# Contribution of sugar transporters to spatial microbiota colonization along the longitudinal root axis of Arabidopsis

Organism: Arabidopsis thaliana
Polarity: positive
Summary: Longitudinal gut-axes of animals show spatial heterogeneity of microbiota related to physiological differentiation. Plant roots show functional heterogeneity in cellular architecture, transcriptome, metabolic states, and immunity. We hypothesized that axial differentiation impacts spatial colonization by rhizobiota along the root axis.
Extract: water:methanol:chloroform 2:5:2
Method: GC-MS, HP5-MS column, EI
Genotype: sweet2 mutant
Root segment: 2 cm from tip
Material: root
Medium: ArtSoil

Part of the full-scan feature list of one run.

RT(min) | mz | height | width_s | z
10.00 | 240.0 | 1.7e3 | 1 | -
10.00 | 146.1 | 3.9e3 | 4 | -
10.00 | 255.0 | 1.5e3 | 2 | -
10.01 | 199.0 | 1.2e3 | 5 | -
10.03 | 128.1 | 5.8e3 | 2 | -
10.03 | 71.0 | 2.3e3 | 6 | -
10.03 | 125.0 | 1.4e3 | 2 | -
10.03 | 114.1 | 9.1e3 | 1 | -
10.03 | 111.1 | 5.8e3 | 2 | -
10.03 | 143.1 | 5.5e3 | 2 | -
10.03 | 103.0 | 4.8e3 | 2 | -
10.03 | 115.0 | 2.4e3 | 3 | -
10.03 | 95.0 | 2.1e3 | 2 | -
10.03 | 104.0 | 1.7e3 | 2 | -
10.03 | 185.0 | 1.4e3 | 3 | -
10.03 | 169.0 | 1.1e3 | 2 | -
10.03 | 112.0 | 1.0e3 | 1 | -
10.03 | 303.1 | 2.2e3 | 2 | 1
10.03 | 219.0 | 1.9e3 | 2 | -
10.05 | 243.1 | 2.3e3 | 1 | -
10.05 | 244.0 | 1.1e3 | 1 | -
10.05 | 213.0 | 1.3e3 | 3 | -
10.05 | 181.0 | 2.1e3 | 2 | -
10.05 | 139.0 | 2.0e3 | 2 | -
10.05 | 337.1 | 1.7e3 | 1 | -
10.05 | 283.1 | 1.5e3 | 2 | -
10.05 | 156.0 | 1.5e3 | 2 | -
10.06 | 224.0 | 1.5e3 | 1 | 1
10.06 | 275.1 | 2.2e3 | 2 | 1
10.06 | 204.0 | 1.8e3 | 1 | -
10.07 | 102.0 | 2.6e3 | 2 | -
10.07 | 130.0 | 7.7e3 | 3 | -
10.07 | 154.0 | 3.2e3 | 2 | -
10.07 | 143.1 | 5.5e3 | 2 | 1
10.07 | 83.0 | 2.0e3 | 2 | -
10.07 | 125.0 | 1.7e3 | 2 | -
10.07 | 157.0 | 1.0e3 | 4 | -
10.08 | 129.0 | 6.3e3 | 2 | -
10.08 | 141.1 | 4.8e3 | 2 | -
10.08 | 159.0 | 3.7e3 | 1 | -
